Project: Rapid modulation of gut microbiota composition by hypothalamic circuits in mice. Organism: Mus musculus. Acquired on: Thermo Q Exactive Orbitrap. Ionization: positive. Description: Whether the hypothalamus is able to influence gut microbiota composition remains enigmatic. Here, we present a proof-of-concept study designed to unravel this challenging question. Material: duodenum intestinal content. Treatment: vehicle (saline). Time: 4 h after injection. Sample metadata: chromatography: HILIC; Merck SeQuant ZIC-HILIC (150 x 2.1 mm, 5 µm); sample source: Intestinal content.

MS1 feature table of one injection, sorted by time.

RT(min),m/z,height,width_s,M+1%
5.25,256.175,6.7e4,137,-
5.25,408.310,5.8e4,16,-
5.25,116.143,5.3e4,16,-
5.25,226.165,4.3e4,98,-
5.25,485.272,3.8e4,20,-
5.25,126.128,3.8e4,43,-
5.25,156.102,3.6e4,30,-
5.25,170.096,3.6e4,134,-
5.25,91.095,3.4e4,65,-
5.30,470.347,1.5e6,10,-
5.30,392.279,8.0e5,10,22
5.30,384.311,4.4e5,16,-
5.30,201.113,1.7e5,13,-
5.30,66.034,1.7e5,36,-
5.30,239.118,1.4e5,20,-
5.30,60.081,1.2e5,32,-
5.30,200.107,1.1e5,13,-
5.30,156.059,1.0e5,23,-
5.30,175.071,6.2e4,19,-
5.36,358.295,1.2e6,10,-
5.36,124.112,5.8e5,16,11
5.36,149.107,5.8e4,42,-
5.41,180.102,1.6e6,10,12
5.41,146.980,9.9e5,29,-
5.41,366.263,9.8e5,13,21
5.41,200.164,9.1e5,13,10
5.41,170.117,3.8e5,42,-
5.41,240.196,3.2e5,13,12
5.41,85.028,2.0e5,13,-
5.41,354.263,1.9e5,13,-
5.41,358.270,1.8e5,13,21
5.41,266.175,1.8e5,13,-
5.41,253.093,1.3e5,16,-
5.41,236.164,8.9e4,23,-
5.41,216.196,8.8e4,13,-
5.41,278.142,6.7e4,13,-
5.41,128.143,5.9e4,36,-
5.41,264.126,4.9e4,23,-
5.41,105.953,4.5e4,78,-
5.41,357.213,4.1e4,36,-
5.41,538.280,3.5e4,68,-
5.46,438.321,4.9e5,13,27
5.46,330.263,3.8e5,13,20
5.46,328.248,3.1e5,16,16
5.46,416.300,2.6e5,10,-
5.46,345.130,1.8e5,16,-
5.46,102.128,1.5e5,32,-
5.46,163.123,1.3e5,29,-
5.46,436.306,1.1e5,13,-
5.46,570.324,9.9e4,16,-
5.46,159.124,9.0e4,29,-
5.46,81.048,9.0e4,23,-
5.46,342.239,8.6e4,16,-
5.46,230.117,8.6e4,13,-
5.46,195.149,5.6e4,23,-
5.46,453.343,4.3e4,16,-
5.46,210.149,4.3e4,19,-
5.46,148.112,3.6e4,29,-
5.52,340.248,5.7e5,13,23
5.52,414.284,5.0e5,10,-
5.52,154.123,2.5e5,13,-
5.52,442.352,1.5e5,16,23
5.52,235.144,1.3e5,13,-
5.52,398.290,1.1e5,26,-
5.52,188.128,8.1e4,26,-
5.52,226.180,5.8e4,22,-
5.52,81.026,4.3e4,78,-
5.52,222.149,3.7e4,65,-
5.52,204.113,3.4e4,16,-
5.57,245.186,8.5e5,16,14
5.57,82.048,6.3e5,32,-
5.57,412.305,3.2e5,13,31
5.57,194.117,1.8e5,13,-
5.57,440.337,1.5e5,29,33
5.57,162.102,1.4e5,16,-
5.57,300.216,1.2e5,13,-
5.57,137.107,1.1e5,19,-
5.57,299.232,7.3e4,13,-
5.57,129.102,5.7e4,88,-
5.57,83.072,3.3e4,39,-
5.63,386.289,1.4e6,16,26
5.63,150.091,1.3e6,16,8
5.63,87.044,3.2e5,13,-
5.63,302.232,2.7e5,16,-
5.63,83.080,2.4e5,22,-
5.63,147.115,2.1e5,13,-
5.63,312.216,1.9e5,16,11
5.63,392.254,1.7e5,10,-
5.63,410.290,1.7e5,16,-
5.63,256.190,1.5e5,10,-
5.63,444.368,1.2e5,16,-
5.63,92.002,7.9e4,10,-
5.63,333.122,6.1e4,13,-
5.63,388.268,5.3e4,16,-
5.63,484.363,4.6e4,10,-
5.63,223.144,3.6e4,26,-
5.68,82.048,5.7e5,29,-
5.68,60.045,4.1e5,26,-
5.68,450.285,2.6e5,10,-
5.68,515.351,1.7e5,16,22
